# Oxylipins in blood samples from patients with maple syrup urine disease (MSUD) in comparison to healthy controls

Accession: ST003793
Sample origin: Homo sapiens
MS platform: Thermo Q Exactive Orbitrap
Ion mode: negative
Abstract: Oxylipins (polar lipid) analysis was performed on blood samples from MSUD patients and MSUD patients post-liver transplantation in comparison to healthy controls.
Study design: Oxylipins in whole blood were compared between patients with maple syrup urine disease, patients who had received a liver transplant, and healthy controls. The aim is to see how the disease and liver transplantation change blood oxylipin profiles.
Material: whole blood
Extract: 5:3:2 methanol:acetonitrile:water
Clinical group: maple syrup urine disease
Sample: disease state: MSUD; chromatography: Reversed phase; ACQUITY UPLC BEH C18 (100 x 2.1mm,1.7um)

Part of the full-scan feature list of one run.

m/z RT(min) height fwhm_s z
783.504 4.73 5.3e4 2 -
480.182 4.73 4.8e4 2 -
478.235 4.73 3.9e4 2 -
520.268 4.73 3.7e5 3 1
392.258 4.74 2.0e5 3 1
594.282 4.75 4.2e5 3 -
269.212 4.75 3.2e5 4 1
271.228 4.75 2.1e5 3 -
235.170 4.75 1.1e5 3 -
555.273 4.75 8.1e4 3 1
498.380 4.75 6.9e4 3 -
662.270 4.75 6.7e4 3 -
257.176 4.75 6.6e4 5 -
663.276 4.75 6.1e4 3 -
284.223 4.75 5.8e4 3 -
694.394 4.75 9.0e4 4 1
505.354 4.75 5.7e4 3 -
507.273 4.75 4.9e4 3 -
664.384 4.76 6.8e4 3 1
680.379 4.76 5.0e4 5 -
738.277 4.77 6.4e4 3 -
660.286 4.77 5.7e4 3 -
676.306 4.78 3.5e5 3 1
502.295 4.78 3.3e5 3 1
592.297 4.78 2.2e5 3 1
339.291 4.78 1.6e5 3 1
612.261 4.78 1.4e5 3 1
670.289 4.78 1.3e5 3 1
584.357 4.78 9.5e4 3 1
744.294 4.78 8.1e4 3 1
495.747 4.78 6.6e4 3 2
722.299 4.78 5.5e4 3 -
135.084 4.78 4.6e4 3 -
654.311 4.78 1.5e5 3 1
598.290 4.78 1.5e5 3 1
447.064 4.78 1.3e5 3 1
415.322 4.78 1.0e5 3 1
461.328 4.78 8.0e4 6 -
624.292 4.78 6.6e4 3 -
751.434 4.78 5.8e4 4 -
523.364 4.78 5.8e4 3 -
592.266 4.79 7.2e4 3 -
211.170 4.79 5.9e4 3 -
554.288 4.79 4.4e4 4 -
239.059 4.80 3.6e5 3 -
658.334 4.80 3.3e5 3 1
580.318 4.80 1.4e5 3 1
726.322 4.80 5.3e4 3 -
240.058 4.80 4.9e4 3 -
645.305 4.80 4.7e4 3 -
642.314 4.80 4.3e4 3 -
407.221 4.80 4.0e4 3 -
223.028 4.81 2.1e5 4 -
165.040 4.81 1.4e5 4 -
325.217 4.81 1.3e5 4 1
243.196 4.81 1.2e5 3 -
614.347 4.81 1.0e5 3 1
531.274 4.81 9.3e4 3 1
443.349 4.81 8.9e4 3 1
464.278 4.81 5.2e4 3 -
507.122 4.81 4.5e4 3 -
546.284 4.81 1.8e5 3 1
408.252 4.82 4.5e4 3 -
329.129 4.83 1.6e5 3 -
313.151 4.83 1.4e5 3 1
528.274 4.83 1.1e5 3 1
606.342 4.83 9.5e4 3 1
622.337 4.83 8.7e4 3 -
381.138 4.83 6.1e4 3 -
421.330 4.83 5.2e4 2 -
397.116 4.83 4.9e4 3 -
676.345 4.83 4.2e4 2 -
608.357 4.83 3.6e5 3 1
450.263 4.83 3.2e5 3 1
580.340 4.83 2.9e5 2 1
335.190 4.83 2.0e5 3 1
594.342 4.83 1.7e5 3 1
335.145 4.83 1.0e5 3 -
550.352 4.83 8.6e4 3 -
143.011 4.83 7.3e4 196 -
621.305 4.83 5.1e4 3 -
245.176 4.83 4.5e4 3 -
347.101 4.83 4.4e4 3 -
720.411 4.83 4.3e4 7 -
706.394 4.83 4.3e4 9 -
537.416 4.83 4.2e4 3 -
518.250 4.83 4.0e4 2 -
674.367 4.83 3.9e4 5 -
624.352 4.84 1.5e5 4 1
139.006 4.84 1.3e5 107 -
481.236 4.84 1.1e5 3 -
592.326 4.84 1.1e5 3 1
392.257 4.84 9.9e4 3 -
131.914 4.84 9.1e4 104 -
406.273 4.84 6.3e4 3 -
627.161 4.84 6.2e4 3 -
236.930 4.84 4.8e4 119 -
164.947 4.84 4.1e4 14 -
249.149 4.85 1.8e5 3 1
623.164 4.85 1.3e5 3 1
458.240 4.85 8.4e4 3 -
200.858 4.85 7.0e4 4 -
389.179 4.85 4.5e4 8 -
181.053 4.85 4.0e4 115 -
299.259 4.85 3.1e5 3 1
447.064 4.85 2.8e5 3 1
507.273 4.85 2.5e5 3 1
463.344 4.85 1.4e5 5 -
461.159 4.85 1.1e5 2 -
387.252 4.85 6.3e4 2 -
262.096 4.85 5.6e4 17 -
383.143 4.85 5.3e4 2 -
439.165 4.85 4.8e4 2 -
455.142 4.85 4.6e4 2 -
398.328 4.85 4.2e4 1 -
520.266 4.86 4.1e5 2 1
183.012 4.86 2.2e5 9 1
481.353 4.86 1.5e5 3 1
588.255 4.86 7.9e4 2 -
225.007 4.86 7.4e4 2 -
257.212 4.86 5.9e4 9 -
778.471 4.86 5.5e4 2 -
702.322 4.86 4.0e4 1 -
634.334 4.87 2.3e5 3 1
556.318 4.87 1.0e5 3 -
598.290 4.88 1.8e5 5 -
677.310 4.88 1.6e5 5 -
506.325 4.88 9.7e4 2 1
178.887 4.88 7.2e4 150 -
738.277 4.88 6.7e4 5 -
634.374 4.88 6.6e4 6 -
650.369 4.88 6.6e4 9 -
507.351 4.88 5.5e4 15 -
200.939 4.88 5.2e4 126 -
464.347 4.88 4.2e4 5 -
234.929 4.88 4.1e4 130 -
626.367 4.88 3.8e4 6 -
635.379 4.88 7.3e4 3 -
623.341 4.88 3.9e4 4 -
612.261 4.89 2.4e5 4 -
557.320 4.89 1.1e5 3 -
648.376 4.89 5.6e4 3 -
496.748 4.89 5.0e4 3 -
255.233 4.89 4.3e5 5 1
526.293 4.89 2.8e5 3 1
788.511 4.89 9.4e4 3 1
588.308 4.89 8.1e4 3 -
369.301 4.89 7.0e4 3 -
135.334 4.89 4.7e4 3 -
203.940 4.90 6.2e4 113 -
409.237 4.90 4.8e4 3 -
135.084 4.90 1.6e5 3 -
295.228 4.90 1.1e5 3 1
496.268 4.90 8.4e4 3 1
552.295 4.90 8.2e4 3 -
570.341 4.90 7.0e4 3 -
743.412 4.90 6.7e4 3 2
676.306 4.91 4.0e5 6 -
592.297 4.91 3.7e5 4 1
460.284 4.91 3.0e5 3 1
654.310 4.91 3.0e5 4 1
670.289 4.91 2.1e5 5 1
584.357 4.91 1.5e5 5 1
495.747 4.91 1.4e5 4 2
744.294 4.91 1.0e5 5 -
201.940 4.91 9.1e4 123 -
389.270 4.91 8.5e4 7 -
198.941 4.91 8.4e4 127 -
613.264 4.91 7.5e4 4 -
632.356 4.91 7.2e4 5 -
660.287 4.91 6.0e4 4 -
224.069 4.91 5.5e4 3 -
722.299 4.91 5.3e4 4 -
583.336 4.91 5.1e4 3 -
319.264 4.91 5.0e4 3 -
602.366 4.91 4.5e4 3 -
688.260 4.91 4.4e4 4 -
692.281 4.91 3.8e4 4 -
546.283 4.91 4.2e5 5 -
457.236 4.91 3.8e5 4 1
624.291 4.91 9.9e4 4 1
325.274 4.91 8.9e4 3 -
656.378 4.91 5.1e4 7 -
600.287 4.93 4.0e4 4 -
547.286 4.93 1.2e5 5 -
476.278 4.93 1.2e5 3 -
415.322 4.93 4.9e4 3 -
422.269 4.93 4.6e4 3 -
599.292 4.93 4.4e4 5 -
668.416 4.93 4.2e4 2 -
618.341 4.93 3.9e4 4 -
269.212 4.94 3.9e5 3 1
638.368 4.94 3.4e5 7 1
621.305 4.94 2.7e5 3 1
570.284 4.94 1.9e5 3 -
536.300 4.94 1.7e5 4 1
341.270 4.94 1.2e5 4 -
203.060 4.94 9.9e4 19 -
483.252 4.94 8.7e4 3 -
652.384 4.94 7.4e4 6 1
